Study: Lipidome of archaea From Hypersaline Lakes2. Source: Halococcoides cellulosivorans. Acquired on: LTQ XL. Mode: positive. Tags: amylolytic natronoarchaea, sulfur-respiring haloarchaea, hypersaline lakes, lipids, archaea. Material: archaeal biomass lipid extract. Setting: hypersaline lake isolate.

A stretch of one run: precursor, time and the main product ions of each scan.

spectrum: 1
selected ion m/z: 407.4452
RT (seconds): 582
peak_mz|I [%]
360.3672|100
239.2000|19
301.2180|6
257.2480|5
405.4068|5
362.3959|3
177.1995|3
240.2594|3

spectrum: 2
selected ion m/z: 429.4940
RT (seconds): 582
peak_mz|I [%]
215.1248|100
382.1194|59
336.2491|40
411.3878|31
397.4833|22
413.3332|21
412.2271|20
427.4450|19
383.3287|17
409.4820|15
384.4551|12
216.2186|12
343.2557|11
283.3065|9
337.3581|8
394.2210|7
366.4331|6
339.3548|6
345.1905|6
398.3493|6
393.2870|5
367.3347|5

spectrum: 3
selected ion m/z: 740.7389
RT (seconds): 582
peak_mz|I [%]
723.5798|100
705.6392|50
687.6237|26
581.5803|19
225.2339|15
563.5688|13
721.4484|9
669.6534|8
517.4505|8
511.4224|8
529.5648|7
493.5093|6
683.6369|6
545.5021|6
451.4670|6
549.5710|5
681.6649|4
682.4448|4
649.7336|4
495.4081|4
369.3270|4
421.3971|4

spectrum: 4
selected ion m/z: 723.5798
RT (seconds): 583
peak_mz|I [%]
705.5851|100
687.6619|39
581.5689|10
511.4103|10
563.4979|10
567.6988|9
549.5452|8
669.6068|6
513.3690|5
493.5628|5
225.2509|4
373.3472|4
667.4584|4
703.6939|4
351.2664|3
207.0631|3
631.6528|3
371.4557|3
531.6465|3
527.5266|3
221.1534|3
523.5235|3

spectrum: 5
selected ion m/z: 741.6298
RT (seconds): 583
peak_mz|I [%]
723.5649|100
705.6227|50
687.6155|24
724.6573|21
581.5013|19
563.5334|13
706.7267|11
529.4043|10
683.5201|8
511.4718|8
517.4827|8
545.5155|6
451.4854|6
493.5363|6
649.5110|6
665.6305|5
669.6519|5
647.6418|5
688.5716|5
549.5315|5
682.5909|5
513.5890|4

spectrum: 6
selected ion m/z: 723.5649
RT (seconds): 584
peak_mz|I [%]
705.6472|100
687.7166|36
706.6790|25
563.4527|18
704.8828|11
688.7943|10
581.5397|8
703.6710|7
511.4654|7
545.5223|6
373.3018|6
669.6787|5
493.5049|5
549.5889|5
513.4594|5
631.7817|4
443.4573|4
647.6667|4
567.6562|3
365.3493|3
564.5056|3
327.2873|3

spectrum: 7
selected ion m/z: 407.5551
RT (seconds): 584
peak_mz|I [%]
360.4272|100
239.2323|30
133.1217|18
301.1745|7
177.1801|6
405.4121|5
363.4146|4
240.2558|4
319.3417|2
221.2099|2

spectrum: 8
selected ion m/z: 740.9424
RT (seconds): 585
peak_mz|I [%]
723.6270|100
705.6148|49
687.5800|26
581.5359|18
563.5266|12
225.2099|12
517.6081|9
529.5732|9
683.6273|7
511.5399|7
493.5590|7
545.5342|6
724.6628|6
682.5562|6
721.5825|5
495.4775|5
669.6996|5
369.3413|5
451.4930|5
513.3807|5
649.5936|5
647.6475|4

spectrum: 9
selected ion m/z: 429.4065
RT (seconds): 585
peak_mz|I [%]
215.1522|100
382.3304|52
412.2332|27
411.3458|22
427.3197|22
397.4153|19
409.4925|18
336.3939|16
216.2019|15
383.3063|13
343.2765|11
354.3552|9
393.3069|7
233.2594|7
179.1671|6
360.3442|6
368.3393|5
381.1051|5
369.2594|4
413.0329|4
269.2184|4
329.3066|4

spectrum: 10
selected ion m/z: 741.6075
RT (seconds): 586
peak_mz|I [%]
723.5392|100
705.6381|50
687.6316|28
724.5804|24
581.4953|19
225.1439|13
706.7022|12
563.4617|11
529.4630|10
493.3600|8
683.5634|7
511.5236|7
669.6181|7
451.3906|7
688.6156|6
517.5886|6
649.6912|6
682.6909|6
545.4984|6
721.7292|5
369.3387|5
209.2539|5

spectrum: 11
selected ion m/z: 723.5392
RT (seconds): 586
peak_mz|I [%]
705.6114|100
687.6452|30
706.7662|19
563.6010|14
511.5371|13
688.6185|7
669.7794|6
373.3968|6
703.6971|6
545.7064|5
649.7898|4
581.1703|4
369.3709|4
477.3684|4
631.6342|3
221.2486|3
647.5620|3
431.4365|2
417.2599|2
567.3779|2
289.6903|2
581.8646|2

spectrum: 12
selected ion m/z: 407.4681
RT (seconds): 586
peak_mz|I [%]
360.3835|100
239.1569|31
133.0777|24
361.4293|24
257.2377|8
301.2474|8
177.0615|5
405.3143|5
363.3750|5
240.1617|4
221.1938|3
319.3577|3

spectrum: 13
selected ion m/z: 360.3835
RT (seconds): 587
peak_mz|I [%]
343.3830|100
358.5699|42
305.4115|23

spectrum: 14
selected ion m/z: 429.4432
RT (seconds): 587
peak_mz|I [%]
215.0907|100
382.2159|64
336.4160|29
397.2998|28
410.4379|28
216.1952|22
427.3134|22
343.2469|16
412.4395|15
383.2686|14
337.3700|12
361.3531|12
398.4184|11
393.3385|10
197.1913|10
409.3166|9
360.4265|7
111.1249|6
384.3761|6
217.2564|6
394.1477|6
413.2788|6

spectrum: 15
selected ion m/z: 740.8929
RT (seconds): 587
peak_mz|I [%]
723.5392|100
705.5689|49
687.7139|28
581.4722|19
225.2375|12
563.5889|11
517.5244|8
511.4698|7
529.4171|7
669.6128|7
545.5982|7
721.6562|6
493.4706|6
724.7670|6
649.6328|6
683.6302|5
682.6732|5
495.4483|4
681.6497|4
635.5421|4
549.4863|4
421.3949|4

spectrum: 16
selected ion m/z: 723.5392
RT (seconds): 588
peak_mz|I [%]
705.5613|100
687.6843|33
563.5949|13
703.9949|10
511.6103|8
495.4144|7
567.4761|6
373.3751|5
207.2301|5
581.6943|4
521.5378|4
541.5790|4
225.1814|4
549.8165|4
669.6534|4
545.5360|3
703.2030|3
301.2111|3
369.4441|3
447.4671|3
443.2124|3
721.8077|3

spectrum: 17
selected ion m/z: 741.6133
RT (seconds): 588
peak_mz|I [%]
723.5723|100
705.5891|41
687.5739|25
724.6591|22
581.5052|22
225.2826|15
563.5534|11
706.5731|11
511.4556|10
529.4877|10
683.5775|9
493.5295|7
517.4965|7
649.5067|7
545.5251|6
721.6473|6
688.5974|6
451.5467|6
669.5565|6
682.5248|5
369.3672|5
582.6309|5

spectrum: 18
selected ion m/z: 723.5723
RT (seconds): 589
peak_mz|I [%]
705.5864|100
687.6487|39
704.9061|17
706.6687|16
563.5022|14
511.4637|13
581.5528|9
688.6596|8
373.2012|8
207.1602|8
703.7355|6
493.5001|5
549.6497|5
669.7165|4
545.4729|4
341.3815|4
301.1521|4
564.5655|4
513.4925|3
421.4629|3
665.5280|3
567.6368|3

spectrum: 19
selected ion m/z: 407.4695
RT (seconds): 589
peak_mz|I [%]
360.3703|100
239.2337|35
133.0885|19
257.2627|8
301.1702|8
177.1635|5
405.4029|4
363.3211|3
221.2543|3
213.1964|3
240.2588|3

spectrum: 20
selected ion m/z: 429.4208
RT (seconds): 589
peak_mz|I [%]
215.1722|100
382.3957|67
411.3591|42
397.3137|34
427.4733|24
336.3216|23
383.4397|22
410.3749|21
343.2549|17
216.2647|15
412.2367|14
233.1716|13
413.3764|13
398.2185|11
393.3128|10
371.3670|9
361.3195|9
360.3554|8
283.1641|7
381.2814|6
287.3303|5
337.3107|5

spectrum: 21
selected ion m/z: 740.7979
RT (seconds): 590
peak_mz|I [%]
723.7107|100
705.5756|55
687.5498|28
581.6235|18
563.5411|14
722.8327|10
721.6645|10
517.4987|9
529.4214|8
511.5573|8
669.7106|7
545.5511|7
683.6929|7
493.4802|6
451.4586|6
682.6046|6
649.6093|5
207.1285|5
421.4013|5
681.6558|4
635.6590|4
495.4337|4

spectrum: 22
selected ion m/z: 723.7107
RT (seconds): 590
peak_mz|I [%]
705.6199|100
687.6524|42
563.5590|11
373.4364|11
511.5319|9
581.4992|9
704.4660|9
669.6552|6
549.5042|5
703.2863|5
443.2031|4
631.7385|4
493.5889|3
688.6340|3
665.6395|3
537.6455|3
583.6736|3
331.3131|3
481.5486|3
629.5830|3
721.6741|3
393.4463|3

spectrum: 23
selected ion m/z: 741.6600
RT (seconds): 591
peak_mz|I [%]
723.7161|100
705.6246|49
724.6538|30
687.6059|28
581.4545|25
723.0336|19
225.2546|17
563.5643|15
706.6407|14
721.6559|10
517.6070|10
511.5464|10
529.5992|9
649.6408|9
451.4894|9
688.7225|9
683.5986|8
545.5055|8
493.5519|7
682.6755|7
669.6913|6
704.9631|6

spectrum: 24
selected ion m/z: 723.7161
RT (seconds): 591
peak_mz|I [%]
705.6159|100
687.7092|30
706.7126|19
563.5422|14
511.5752|8
581.6404|8
549.4819|6
704.6008|6
373.3960|6
688.7473|6
669.7622|6
567.4728|5
545.5923|4
703.6851|3
225.2275|3
509.4977|3
285.2686|3
686.9872|3
495.4124|3
539.6656|3
369.3500|3
315.3560|2

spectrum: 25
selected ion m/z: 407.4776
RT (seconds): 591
peak_mz|I [%]
360.4191|100
239.1657|29
361.4049|22
257.2279|9
301.2672|8
177.2072|6
240.1356|3
362.3716|3
363.3900|3
319.3915|3
221.2120|2
405.3424|2

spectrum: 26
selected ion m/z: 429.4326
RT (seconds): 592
peak_mz|I [%]
215.1805|100
382.3625|46
397.3812|33
411.4374|31
427.4237|21
383.3229|16
412.3278|15
409.4125|13
410.4196|10
413.3960|10
343.2961|10
381.4298|9
398.4665|9
371.4304|8
179.1441|5
283.3162|5
341.2469|4
360.3733|4
367.4319|4
265.2933|4
197.0467|4
369.3288|4

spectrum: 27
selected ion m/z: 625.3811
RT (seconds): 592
peak_mz|I [%]
539.3776|100
367.1941|88
453.2863|83
540.2659|30
281.2245|23
606.1910|19
454.3184|18
368.2757|17
623.6741|13
605.3513|12
607.4848|8
608.4772|7
541.3558|6
455.3080|5
588.0041|5
578.4581|5
282.2774|4
589.4437|4
565.2055|3
609.5082|3
501.7498|3
579.5202|3

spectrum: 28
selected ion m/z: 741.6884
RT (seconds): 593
peak_mz|I [%]
723.5600|100
705.6247|46
724.6199|29
687.6860|25
581.4305|21
563.4479|14
706.7648|12
517.5389|8
683.5206|8
688.6906|8
511.6081|7
493.4534|7
545.5595|7
669.6568|7
529.5662|7
649.6596|6
721.6378|6
369.3271|5
451.4969|5
495.5432|5
682.5861|4
635.5667|4

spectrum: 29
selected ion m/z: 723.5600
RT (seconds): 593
peak_mz|I [%]
705.6060|100
687.7256|24
706.6917|22
581.3684|9
688.7039|9
373.3823|8
511.2692|8
563.5015|7
493.4831|7
703.6147|6
669.5705|5
513.3813|5
225.2820|4
545.4364|4
687.0870|4
650.4199|3
665.7186|3
567.5846|3
527.6089|2
547.5981|2
631.7012|2
233.2621|2

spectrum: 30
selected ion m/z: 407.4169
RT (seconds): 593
peak_mz|I [%]
360.3517|100
239.1181|28
361.4481|26
257.2489|8
301.3088|7
177.1404|6
362.4266|4
221.2378|3
405.4618|3
240.2605|3
213.0763|2

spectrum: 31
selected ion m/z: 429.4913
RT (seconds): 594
peak_mz|I [%]
215.2299|100
397.4116|77
382.2445|69
411.4596|36
410.5006|33
409.3743|30
427.3786|23
383.4290|16
413.3596|12
412.4774|10
283.1882|10
393.3186|9
371.3253|9
361.4206|8
269.0669|8
367.2691|8
360.3604|8
343.3353|7
179.0792|7
345.2339|6
395.3739|6
354.3382|6

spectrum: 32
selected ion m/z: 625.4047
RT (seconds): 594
peak_mz|I [%]
625.4072|100
367.1904|77
539.3038|75
453.3267|65
540.4037|18
454.3645|16
368.1974|15
606.4576|14
281.1592|13
607.4544|11
623.2374|9
605.5252|9
541.4067|6
563.5469|5
455.3428|4
591.2828|4
565.4464|3
282.2823|3
588.4786|3
623.8625|2
608.3241|2
520.4177|2

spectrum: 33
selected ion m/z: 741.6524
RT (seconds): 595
peak_mz|I [%]
723.5179|100
705.5873|45
724.6892|27
687.6759|26
581.4177|16
225.1670|14
563.4632|14
706.6960|11
511.4181|10
529.5405|8
493.4680|7
669.6692|7
683.6601|6
688.6824|6
649.6674|6
545.5334|6
721.5913|5
207.2527|5
665.5510|4
369.4178|4
495.4747|4
647.5424|4

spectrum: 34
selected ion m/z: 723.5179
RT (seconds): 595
peak_mz|I [%]
705.6758|100
687.6088|34
706.5694|19
563.5562|16
704.8932|12
511.4355|10
581.5884|9
688.7351|9
703.7050|8
373.4002|8
225.1738|5
493.5435|5
567.5208|4
669.9013|4
495.1995|4
477.4615|4
549.7816|3
647.6707|3
564.3976|3
539.5737|3
545.5742|3
509.5563|3

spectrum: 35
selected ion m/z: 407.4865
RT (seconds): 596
peak_mz|I [%]
239.2052|100
133.1334|63
301.3094|23
257.2592|21
177.1194|18
405.3265|15
363.3640|9
221.0422|7
240.2032|7
151.1436|6
319.3818|5
195.2074|4
258.3239|4
364.3992|3

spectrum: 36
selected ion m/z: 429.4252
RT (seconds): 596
peak_mz|I [%]
215.1469|100
382.2685|81
397.3316|53
411.3564|36
412.2726|33
427.2334|32
409.3116|26
410.4005|26
398.4143|19
216.2099|17
383.3752|16
343.2385|15
381.4527|14
413.3302|14
393.3484|12
283.3536|11
371.2772|9
399.3426|8
400.8707|8
243.1029|7
391.4699|6
355.3373|6

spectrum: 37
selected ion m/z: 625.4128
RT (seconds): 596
peak_mz|I [%]
539.2853|100
367.1864|76
453.3287|68
540.3785|16
454.3594|16
281.2113|16
607.6743|12
606.6020|12
368.3776|12
605.7449|10
623.4664|9
608.7749|5
541.3155|4
455.3123|4
195.1151|3
563.4968|3
566.4427|3
589.5031|3
393.3475|3
555.5657|3
282.2575|2
497.5970|2

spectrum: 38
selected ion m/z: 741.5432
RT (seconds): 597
peak_mz|I [%]
723.6296|100
705.6223|40
687.6283|27
724.6723|24
581.5447|14
563.5983|10
706.7955|10
722.7263|9
721.5756|9
529.5715|8
511.5079|8
517.4929|7
683.6021|7
451.3784|6
493.5031|6
669.6125|6
545.5518|5
688.6224|5
649.6594|4
739.6246|4
682.6331|4
421.4692|4

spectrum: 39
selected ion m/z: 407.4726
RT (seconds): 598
peak_mz|I [%]
239.2165|100
133.1723|62
301.2765|24
257.2621|23
362.4080|23
177.1683|21
221.1864|11
363.3527|9
319.2479|7
240.2141|6
151.1472|6
213.2266|6
258.3217|4
134.1458|4
391.2379|4
389.4160|4
302.3618|3
97.1003|3
320.3710|3
364.2881|3
178.0522|2
169.1554|2

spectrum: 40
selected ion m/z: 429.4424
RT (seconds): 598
peak_mz|I [%]
215.1692|100
382.3755|67
397.2909|52
411.3808|37
427.4565|36
413.3274|27
410.3200|24
343.2832|21
412.2737|20
383.2332|15
283.2831|15
393.4596|14
409.3637|14
360.3438|12
361.3947|11
366.3355|11
371.2356|11
111.0748|10
129.0812|9
337.3928|9
370.3285|9
216.1393|9

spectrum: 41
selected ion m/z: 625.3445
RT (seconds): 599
peak_mz|I [%]
539.2722|100
367.2813|82
453.2796|75
540.3374|28
605.7473|18
368.3216|17
623.5435|14
454.2704|14
281.1935|13
606.6673|11
607.5042|8
608.5132|7
589.5181|5
609.5032|5
579.6187|4
588.8199|3
369.3668|3
431.4624|2
455.4392|2
282.1920|2
411.4187|2
393.2873|2

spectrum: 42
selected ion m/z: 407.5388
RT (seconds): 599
peak_mz|I [%]
360.4176|100
361.4073|22
239.2321|16
133.0568|10
257.3242|4
405.4630|3
177.1353|3
301.2753|3
362.4067|2

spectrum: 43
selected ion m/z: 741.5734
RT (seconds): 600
peak_mz|I [%]
723.6612|100
705.4953|56
687.6108|34
724.5645|33
581.4581|23
563.4857|15
722.9575|15
225.2565|14
706.6525|13
529.5800|11
683.6666|10
721.6962|9
545.4291|9
669.6982|9
688.6716|8
649.5941|8
493.5153|8
511.4361|7
682.6663|7
517.6103|7
739.5963|7
451.5018|6

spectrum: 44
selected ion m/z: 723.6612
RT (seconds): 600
peak_mz|I [%]
705.6564|100
373.4039|28
687.6377|25
706.6816|21
703.7024|13
563.5574|10
704.6824|10
511.5511|9
443.5418|7
549.4204|5
688.7649|5
299.3500|4
545.5011|4
225.1528|4
495.5701|4
539.6216|3
277.3121|3
567.6345|3
493.4789|3
513.6625|3
369.2005|3
581.5910|3

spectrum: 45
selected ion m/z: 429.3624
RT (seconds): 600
peak_mz|I [%]
215.1820|100
382.3837|59
397.3972|34
411.3776|33
427.4209|20
409.2913|17
283.3100|16
410.3037|16
383.3276|15
216.1617|14
412.3616|14
343.3413|14
398.3888|11
413.2706|11
179.2183|8
360.4339|8
197.2287|7
371.2631|7
366.2693|7
393.3260|7
362.9672|6
384.1838|6

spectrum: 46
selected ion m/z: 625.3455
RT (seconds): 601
peak_mz|I [%]
539.3442|100
453.2779|93
367.2655|88
540.4495|24
605.6050|17
281.2085|15
454.3371|14
606.2846|14
607.4799|14
368.2697|13
623.6264|11
393.3055|8
541.1616|5
579.6140|5
589.5504|5
609.4647|4
565.4589|4
338.3715|3
567.4968|3
493.2417|3
566.7162|3
502.0366|3

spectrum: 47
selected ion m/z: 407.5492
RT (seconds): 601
peak_mz|I [%]
360.4204|100
239.2185|13
257.3024|4
177.0945|3
301.1892|3
405.4127|2

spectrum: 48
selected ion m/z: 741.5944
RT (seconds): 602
peak_mz|I [%]
723.5004|100
705.6331|41
724.6163|28
687.6451|23
581.4149|19
225.2512|11
721.5849|11
706.7497|11
563.4089|9
669.7398|7
529.4510|7
688.6439|7
683.6091|6
493.5891|6
545.5472|6
704.9702|6
511.4802|6
451.5327|5
447.4627|5
517.5452|5
649.6668|5
369.3759|4

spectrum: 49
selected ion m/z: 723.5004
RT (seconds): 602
peak_mz|I [%]
705.6060|100
687.5955|27
706.6552|22
373.3680|15
511.4093|12
563.5555|10
581.5941|9
703.7434|7
545.6422|7
665.7192|4
688.5223|4
549.3936|4
685.5909|4
579.5262|3
521.6892|3
564.6052|3
522.4330|3
647.7762|3
374.1938|3
223.2660|3
269.2380|3
585.6201|3

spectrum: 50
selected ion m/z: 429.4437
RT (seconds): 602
peak_mz|I [%]
215.1750|100
382.1945|59
397.3480|30
336.3511|25
411.3846|25
383.4284|18
412.2692|16
393.1614|13
216.2172|13
427.3129|11
413.2716|11
409.4761|9
343.2095|8
283.3104|8
384.4623|8
129.1238|7
337.3133|7
371.2964|6
179.2160|6
197.2231|5
361.3781|5
325.3893|4

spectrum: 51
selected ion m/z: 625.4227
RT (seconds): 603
peak_mz|I [%]
539.2653|100
367.1005|72
453.2986|62
607.3537|21
540.3848|17
454.3443|17
368.1567|14
281.3179|13
606.3884|13
605.4545|12
623.5576|12
541.5043|6
588.5477|4
608.3348|4
566.5886|4
609.5156|4
563.4816|3
194.9764|3
564.7021|3
578.8804|3
393.1871|3
589.5130|2

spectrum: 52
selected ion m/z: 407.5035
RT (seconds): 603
peak_mz|I [%]
133.0796|100
89.0536|40
301.2670|37
362.4366|36
405.3647|31
177.1109|22
363.3310|13
240.2589|12
221.0362|9
302.3334|9
319.2583|8
389.2926|7
390.1863|6
151.1822|6
213.2585|4
349.4149|4
321.1505|4
258.3123|3
347.1465|3
277.9904|3
125.1042|2
365.3800|2

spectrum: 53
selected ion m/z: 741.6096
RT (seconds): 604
peak_mz|I [%]
723.6646|100
705.6224|46
724.6132|41
687.5444|25
581.4722|21
722.9547|14
563.6081|14
706.6212|13
721.6613|13
529.4781|10
688.6966|9
739.6854|9
683.5683|9
511.5888|8
545.4974|7
517.4742|7
582.5497|6
599.5799|5
384.4312|5
493.5688|5
669.5870|5
549.6133|5

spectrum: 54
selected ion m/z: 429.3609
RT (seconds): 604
peak_mz|I [%]
215.2399|100
382.3755|49
336.4189|31
397.2732|21
411.4304|19
427.4223|15
413.3156|12
216.2737|12
410.4597|12
412.2369|11
343.3527|7
283.1805|7
409.4922|7
383.3389|7
381.2905|7
367.2846|7
393.2596|7
233.2006|6
217.2067|5
395.2776|4
129.0293|4
269.2429|4

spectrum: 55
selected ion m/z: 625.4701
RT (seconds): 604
peak_mz|I [%]
539.3596|100
367.3043|93
453.2392|88
540.3806|29
623.6269|22
281.1937|18
393.4483|17
605.6972|16
607.3593|13
454.1961|12
368.2959|11
608.4309|11
606.5919|10
587.3867|9
564.3740|8
609.3852|7
589.5354|7
541.4268|7
565.4277|6
569.1069|5
197.1997|4
327.1405|4

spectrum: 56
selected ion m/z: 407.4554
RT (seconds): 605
peak_mz|I [%]
360.3957|100
361.3776|23
239.2681|8
362.3739|2
257.3001|2
301.2475|2
405.3336|2

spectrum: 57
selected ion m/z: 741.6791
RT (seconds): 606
peak_mz|I [%]
723.7253|100
705.5490|60
724.6972|47
723.1056|38
687.5486|24
581.5890|21
706.6275|18
721.6538|16
563.6649|15
739.5943|11
688.6622|11
529.4494|11
493.4377|11
683.6295|9
669.5788|9
511.4750|9
517.4756|8
545.6308|8
682.5822|7
451.5406|7
649.6508|6
582.5463|5

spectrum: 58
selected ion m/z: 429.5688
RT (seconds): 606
peak_mz|I [%]
215.2378|100
382.4398|28
411.4591|24
383.2903|16
381.7982|13
336.3514|13
397.4695|12
216.1795|12
427.4163|11
413.4469|11
412.4139|10
393.2260|7
337.3054|7
409.4855|7
343.2377|7
410.4091|6
398.4586|5
233.2342|5
360.6640|5
179.1602|4
385.2996|4
363.0134|4

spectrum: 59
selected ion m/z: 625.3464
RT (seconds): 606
peak_mz|I [%]
539.2691|100
367.2258|97
453.2879|91
607.4837|29
454.3428|26
623.3828|25
605.3986|24
606.4158|22
393.3419|21
608.3703|19
368.2857|19
540.4124|18
281.2277|18
591.5058|11
197.1208|9
455.3573|7
189.1955|6
565.1899|6
394.3010|6
589.5833|5
563.2867|5
411.3228|5

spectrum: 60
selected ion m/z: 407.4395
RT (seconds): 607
peak_mz|I [%]
360.3773|100
361.4106|23
239.2534|8
133.1720|4
405.4312|3

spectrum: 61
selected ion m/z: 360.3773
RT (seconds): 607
peak_mz|I [%]
358.7758|100

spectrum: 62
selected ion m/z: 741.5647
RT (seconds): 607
peak_mz|I [%]
723.7023|100
705.5260|40
724.6880|34
687.5416|21
721.5629|17
581.6151|17
706.5723|15
722.7255|14
225.2444|10
563.5706|10
511.5537|9
739.6351|8
688.6428|7
384.3753|7
369.4028|6
669.7645|6
703.8070|6
545.5743|6
493.4455|6
451.4809|6
683.6378|6
682.7363|5

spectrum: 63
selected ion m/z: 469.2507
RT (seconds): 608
peak_mz|I [%]
451.2993|100
450.5296|81
449.4133|37
452.2610|35
315.3833|29
467.4669|22
433.4421|18
434.3112|13
397.3711|13
409.3840|12
408.4936|10
439.5307|9
407.3117|8
424.4617|8
410.6891|7
375.0054|7
283.3060|6
223.0278|6
321.1802|6
304.2654|6
363.1408|6
133.1728|5
